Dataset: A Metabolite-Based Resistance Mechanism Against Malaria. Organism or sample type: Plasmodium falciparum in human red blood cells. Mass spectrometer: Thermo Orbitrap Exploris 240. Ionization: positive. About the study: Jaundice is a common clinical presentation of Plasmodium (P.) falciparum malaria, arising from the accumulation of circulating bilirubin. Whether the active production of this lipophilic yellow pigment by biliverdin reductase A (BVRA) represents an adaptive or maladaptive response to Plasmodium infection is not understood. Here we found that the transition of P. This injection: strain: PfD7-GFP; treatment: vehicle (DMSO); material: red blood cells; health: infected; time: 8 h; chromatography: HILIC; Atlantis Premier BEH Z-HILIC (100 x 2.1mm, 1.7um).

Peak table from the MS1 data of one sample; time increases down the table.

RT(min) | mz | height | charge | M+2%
16.84 | 887.4077 | 2.2e5 | - | -
16.84 | 845.9404 | 2.2e5 | - | -
16.84 | 803.6287 | 2.0e5 | - | -
16.84 | 813.3739 | 2.0e5 | - | -
16.84 | 88.5738 | 1.9e5 | - | -
16.84 | 837.6066 | 1.5e5 | - | -
16.86 | 757.0006 | 4.2e5 | - | -
16.86 | 758.1999 | 3.8e5 | 2 | -
16.86 | 894.4083 | 3.6e5 | 1 | -
16.86 | 891.4705 | 3.1e5 | - | -
16.86 | 838.5523 | 2.9e5 | - | -
16.86 | 848.4386 | 2.3e5 | - | -
16.86 | 795.4725 | 2.3e5 | - | -
16.86 | 857.6681 | 1.9e5 | - | -
16.86 | 723.4295 | 1.9e5 | - | -
16.86 | 793.8398 | 1.9e5 | - | -
16.86 | 813.0044 | 1.8e5 | - | -
16.87 | 840.2769 | 5.3e5 | - | -
16.87 | 796.1044 | 4.0e5 | - | -
16.87 | 858.2821 | 3.9e5 | - | -
16.87 | 848.1611 | 3.7e5 | - | -
16.87 | 844.5511 | 3.4e5 | - | -
16.87 | 794.1555 | 3.4e5 | - | -
16.87 | 794.6830 | 3.3e5 | - | -
16.87 | 797.5805 | 3.2e5 | - | -
16.87 | 795.4196 | 3.0e5 | - | -
16.87 | 723.2869 | 3.0e5 | - | -
16.87 | 887.9958 | 2.9e5 | - | -
16.87 | 795.7896 | 2.9e5 | - | -
16.87 | 894.1128 | 2.5e5 | - | -
16.87 | 890.1750 | 2.4e5 | - | -
16.87 | 888.6408 | 2.3e5 | - | -
16.87 | 892.8788 | 2.3e5 | - | -
16.87 | 93.4945 | 2.2e5 | - | -
16.87 | 896.4660 | 2.2e5 | - | -
16.87 | 885.6363 | 2.0e5 | - | -
16.87 | 839.8306 | 2.0e5 | 3 | -
16.87 | 93.4636 | 1.5e5 | - | -
16.87 | 759.6997 | 1.4e5 | - | -
16.89 | 841.9438 | 4.9e5 | 3 | -
